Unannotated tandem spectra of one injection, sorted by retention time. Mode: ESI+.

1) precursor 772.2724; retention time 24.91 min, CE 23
strong (>30%): 180.900 202.089 212.900 228.960 311.159 446.754 481.765
medium (5-30%): 707.160

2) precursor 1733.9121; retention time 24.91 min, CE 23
strong (>30%): 222.732 242.691 292.934 371.483 380.879 544.224 838.652 992.416

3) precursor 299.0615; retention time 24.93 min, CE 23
strong (>30%): 53.931 69.010 148.059 149.122 225.128 281.049

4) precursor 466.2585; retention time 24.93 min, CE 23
strong (>30%): 98.982 215.824 221.775 265.001 366.904 412.759

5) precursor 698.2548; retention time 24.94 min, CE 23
strong (>30%): 88.978 100.133 182.169 196.036 197.072 291.695 295.311 467.488 669.243

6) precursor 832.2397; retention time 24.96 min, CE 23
strong (>30%): 299.062 355.069
medium (5-30%): 156.952 194.207 202.089 221.085 228.966 281.051 359.027 418.268 440.054 503.106 599.692 827.476

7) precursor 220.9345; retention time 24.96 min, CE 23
strong (>30%): 90.977
medium (5-30%): 81.048 83.110

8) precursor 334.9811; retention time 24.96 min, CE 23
strong (>30%): 64.975 70.049 79.956 84.112 87.994 116.918 188.025 213.184 222.907 262.327

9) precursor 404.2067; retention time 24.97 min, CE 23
strong (>30%): 166.163 202.089 216.074 387.218

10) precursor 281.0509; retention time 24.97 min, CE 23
strong (>30%): 202.089 281.051
medium (5-30%): 82.044 215.841 228.952

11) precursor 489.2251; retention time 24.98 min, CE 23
strong (>30%): 489.225
medium (5-30%): 202.089 225.809 466.532

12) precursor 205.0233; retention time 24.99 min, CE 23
strong (>30%): 205.023
medium (5-30%): 171.824

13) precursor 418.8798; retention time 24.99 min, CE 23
strong (>30%): 65.988 158.845 202.089 228.971 319.895

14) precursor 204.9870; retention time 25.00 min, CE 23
strong (>30%): 204.987
medium (5-30%): 88.978 99.947 104.086

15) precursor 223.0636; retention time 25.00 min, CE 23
strong (>30%): 202.089 223.063
medium (5-30%): 52.949 66.917 126.879

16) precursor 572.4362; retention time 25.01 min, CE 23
strong (>30%): 63.237 64.279 64.457 67.815 70.137 93.819 157.350 168.067 168.453 223.091 228.966 236.698 261.544 455.600

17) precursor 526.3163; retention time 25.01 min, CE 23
strong (>30%): 56.020 58.235 110.161 148.734 202.089

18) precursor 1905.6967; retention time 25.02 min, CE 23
strong (>30%): 202.078
medium (5-30%): 159.200 199.370 237.775 249.873 254.332 320.681 334.647 543.109 584.683 622.522 632.981 1010.817

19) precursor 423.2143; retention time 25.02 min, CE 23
strong (>30%): 202.078 423.214
medium (5-30%): 55.105 56.776 62.332 75.867 394.383
weak (<5%): 109.608

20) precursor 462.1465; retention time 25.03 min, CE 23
strong (>30%): 202.078
medium (5-30%): 51.932 53.036 73.876 77.036 82.079 300.891 326.102 366.661 410.877 420.913

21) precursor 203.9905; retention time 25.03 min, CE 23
strong (>30%): 202.078 203.991
medium (5-30%): 72.929 88.978

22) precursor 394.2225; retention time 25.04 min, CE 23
strong (>30%): 202.078
medium (5-30%): 51.054 55.079 97.874 122.852 149.872 167.914 240.272

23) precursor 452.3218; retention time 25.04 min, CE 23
strong (>30%): 202.078
medium (5-30%): 83.890 88.978 203.082 430.094 435.289

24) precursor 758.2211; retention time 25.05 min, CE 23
strong (>30%): 202.078 281.051 299.062 355.070 359.029 415.036 429.088 503.107
medium (5-30%): 94.949 149.045 174.130 221.085 225.043 239.096 295.104 341.019 346.225 475.002

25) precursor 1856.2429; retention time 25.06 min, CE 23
strong (>30%): 206.066 317.430 319.294 321.683 491.334 1478.386

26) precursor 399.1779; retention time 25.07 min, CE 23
strong (>30%): 399.178
weak (<5%): 130.096 188.931 228.966

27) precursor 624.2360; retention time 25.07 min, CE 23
strong (>30%): 128.021 189.115 267.979 533.235 615.021

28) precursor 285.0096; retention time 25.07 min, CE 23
strong (>30%): 51.927 53.936 90.875 96.125 105.085 227.247 228.967

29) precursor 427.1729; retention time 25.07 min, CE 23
strong (>30%): 427.172
medium (5-30%): 61.989 68.072 82.013 89.962 259.248 349.292

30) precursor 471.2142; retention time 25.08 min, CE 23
strong (>30%): 471.214
medium (5-30%): 76.077 105.020 113.055 188.964 270.809 274.110

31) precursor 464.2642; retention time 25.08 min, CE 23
strong (>30%): 53.124 72.256 87.940 88.068 125.775 184.442 209.388 218.800 233.723 275.481 356.446

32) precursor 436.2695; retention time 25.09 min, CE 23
strong (>30%): 60.891 139.938 186.798 188.227 222.927

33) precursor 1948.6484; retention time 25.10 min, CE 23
strong (>30%): 228.966
medium (5-30%): 150.119 154.804 376.441 402.677 917.090 1565.904

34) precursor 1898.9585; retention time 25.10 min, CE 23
strong (>30%): 162.082 190.286 198.721 219.583 220.219 309.694 517.178 1709.114

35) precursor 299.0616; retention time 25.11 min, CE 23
strong (>30%): 60.062 60.912 96.052 103.914 104.117 202.089 225.127

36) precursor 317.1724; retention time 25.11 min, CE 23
strong (>30%): 228.969 317.173
medium (5-30%): 58.954 76.878 116.865 314.983

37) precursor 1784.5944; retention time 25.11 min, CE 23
strong (>30%): 160.806 171.288 196.925 356.943 368.837 396.307 1440.275 1479.134 1632.950

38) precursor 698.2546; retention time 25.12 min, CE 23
strong (>30%): 202.066 212.813 288.954 589.986 658.166

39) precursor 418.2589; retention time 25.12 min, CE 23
strong (>30%): 57.073 71.063 84.000 97.865 202.089 214.019

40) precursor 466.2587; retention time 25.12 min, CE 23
strong (>30%): 54.004 60.916 89.943 120.008 128.093 416.207 420.179

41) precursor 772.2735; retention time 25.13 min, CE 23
strong (>30%): 103.426 133.653 145.489 222.113 416.273 431.561

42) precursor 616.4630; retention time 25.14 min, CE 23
strong (>30%): 202.089 329.885 460.015 462.188

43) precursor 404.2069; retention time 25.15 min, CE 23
strong (>30%): 64.925 228.966 230.261 249.275

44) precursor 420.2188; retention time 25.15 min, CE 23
strong (>30%): 52.999 76.966 212.251 232.176 279.786 320.864

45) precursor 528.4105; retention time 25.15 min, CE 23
strong (>30%): 57.330 61.784 66.762 85.836 96.617 99.158 118.422 122.548 125.281 135.428 167.020 202.089 214.946

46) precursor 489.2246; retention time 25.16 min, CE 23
strong (>30%): 489.225
medium (5-30%): 183.914 185.896 228.966 230.201
weak (<5%): 158.875 245.224 400.986

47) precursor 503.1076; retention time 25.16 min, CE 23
strong (>30%): 121.938 149.045 155.113 185.201 281.051 299.063 415.037 422.311 440.272 503.105
medium (5-30%): 59.071

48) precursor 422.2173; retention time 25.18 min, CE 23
strong (>30%): 228.966
medium (5-30%): 107.928 118.891 166.856

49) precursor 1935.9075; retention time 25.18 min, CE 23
strong (>30%): 157.705 168.256 202.089 438.508 477.803 486.740 573.798 638.864 988.154 1366.084 1569.530 1606.288 1861.317

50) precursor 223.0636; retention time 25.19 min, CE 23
strong (>30%): 223.064
medium (5-30%): 62.060 63.004 202.089 203.071

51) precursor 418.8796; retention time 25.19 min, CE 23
strong (>30%): 56.939 65.034 228.961 228.973 245.147 330.960 376.339

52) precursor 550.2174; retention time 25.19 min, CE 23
strong (>30%): 78.711 93.958 107.554 169.735 310.179

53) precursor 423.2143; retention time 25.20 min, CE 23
strong (>30%): 423.214
medium (5-30%): 70.010 102.880
weak (<5%): 158.920

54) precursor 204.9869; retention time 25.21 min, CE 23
strong (>30%): 204.987
medium (5-30%): 68.097 103.073 121.899 176.993

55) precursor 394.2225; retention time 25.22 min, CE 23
strong (>30%): 65.078 88.012 190.898

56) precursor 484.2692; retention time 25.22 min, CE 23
strong (>30%): 77.935 228.959 286.804 296.056 324.653 388.770 484.274

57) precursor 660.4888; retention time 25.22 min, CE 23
strong (>30%): 131.167 149.988 203.112 228.961 228.973 346.328 516.241

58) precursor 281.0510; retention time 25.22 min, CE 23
strong (>30%): 58.054 65.917 70.893 202.089 281.052

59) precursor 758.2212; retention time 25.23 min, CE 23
strong (>30%): 281.050 299.062 355.070 359.028 415.036 429.089 503.108
medium (5-30%): 149.045 167.055 173.792 202.089 221.085 225.043 239.095 295.104 299.082 341.020 758.228

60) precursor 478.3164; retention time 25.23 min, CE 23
strong (>30%): 110.871 352.083 402.387 415.765 469.944

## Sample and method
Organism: Homo sapiens
MS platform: Thermo Orbitrap Exploris 240
Preparation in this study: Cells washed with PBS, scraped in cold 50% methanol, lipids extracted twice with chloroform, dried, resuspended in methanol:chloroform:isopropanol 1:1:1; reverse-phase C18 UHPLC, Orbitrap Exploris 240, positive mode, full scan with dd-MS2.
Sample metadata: strain: HFF-hTERT fibroblasts; time: 48 hours post infection; treatment: mock infection; material: cultured fibroblast cells; infection status: Uninfected
Dataset: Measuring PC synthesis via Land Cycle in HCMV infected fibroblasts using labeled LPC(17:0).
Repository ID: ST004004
